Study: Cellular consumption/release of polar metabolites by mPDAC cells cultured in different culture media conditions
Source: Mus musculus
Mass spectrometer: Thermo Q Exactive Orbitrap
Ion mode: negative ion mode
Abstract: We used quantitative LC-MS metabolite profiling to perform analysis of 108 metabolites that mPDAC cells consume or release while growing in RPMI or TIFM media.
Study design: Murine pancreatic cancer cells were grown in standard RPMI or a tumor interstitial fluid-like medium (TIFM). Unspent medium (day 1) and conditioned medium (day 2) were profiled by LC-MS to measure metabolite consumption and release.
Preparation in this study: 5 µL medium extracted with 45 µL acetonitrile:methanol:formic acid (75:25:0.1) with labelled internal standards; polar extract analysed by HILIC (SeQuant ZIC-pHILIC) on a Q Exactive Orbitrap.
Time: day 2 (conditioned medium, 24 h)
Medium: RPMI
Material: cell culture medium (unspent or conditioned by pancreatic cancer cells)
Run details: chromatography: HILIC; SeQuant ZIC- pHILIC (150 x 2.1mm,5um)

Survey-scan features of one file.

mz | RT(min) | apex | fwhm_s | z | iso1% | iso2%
243.083 | 5.33 | 1.6e5 | 18 | - | - | -
258.918 | 5.33 | 9.7e4 | 12 | - | - | -
334.899 | 5.33 | 6.6e4 | 14 | - | - | -
137.942 | 5.33 | 3.5e4 | 17 | - | - | -
84.952 | 5.35 | 1.1e5 | 12 | - | - | -
204.915 | 5.35 | 2.0e4 | 82 | - | - | -
76.971 | 5.37 | 1.6e5 | 10 | - | - | -
145.025 | 5.37 | 6.5e4 | 19 | 1 | 17 | -
153.088 | 5.37 | 5.9e4 | 17 | - | - | -
257.921 | 5.37 | 4.1e4 | 8 | - | - | -
166.995 | 5.37 | 2.7e4 | 14 | - | - | -
248.082 | 5.41 | 3.0e4 | 5 | - | - | -
351.135 | 5.41 | 2.0e4 | 12 | - | - | -
133.062 | 5.45 | 7.8e4 | 16 | - | - | -
260.061 | 5.45 | 6.3e4 | 18 | - | - | -
147.046 | 5.45 | 6.1e4 | 14 | - | - | -
173.103 | 5.45 | 5.6e4 | 16 | - | - | -
190.020 | 5.45 | 2.9e4 | 18 | - | - | -
179.086 | 5.45 | 2.5e4 | 19 | - | - | -
263.999 | 5.45 | 2.2e4 | 11 | - | - | -
104.004 | 5.45 | 2.2e4 | 11 | - | - | -
204.066 | 5.45 | 2.2e4 | 17 | - | - | -
206.048 | 5.45 | 2.1e4 | 13 | - | - | -
130.052 | 5.47 | 6.7e4 | 20 | - | - | -
77.015 | 5.47 | 5.7e4 | 43 | - | - | -
243.064 | 5.47 | 4.3e4 | 17 | - | - | -
416.018 | 5.47 | 4.3e4 | 16 | - | - | -
129.057 | 5.49 | 5.2e4 | 56 | - | - | -
148.009 | 5.49 | 3.5e4 | 16 | - | - | -
166.019 | 5.49 | 3.0e4 | 18 | - | - | -
135.069 | 5.51 | 1.4e5 | 17 | - | - | -
265.077 | 5.51 | 4.7e4 | 19 | - | - | -
257.927 | 5.51 | 2.2e4 | 48 | - | - | -
523.381 | 5.51 | 2.0e4 | 42 | - | - | -
170.033 | 5.55 | 3.7e4 | 16 | - | - | -
166.083 | 5.55 | 2.4e4 | 5 | - | - | -
163.063 | 5.57 | 3.0e4 | 11 | - | - | -
159.501 | 5.59 | 3.4e4 | 30 | - | - | -
436.861 | 5.59 | 2.1e4 | 22 | - | - | -
523.371 | 5.59 | 1.9e4 | 10 | - | - | -
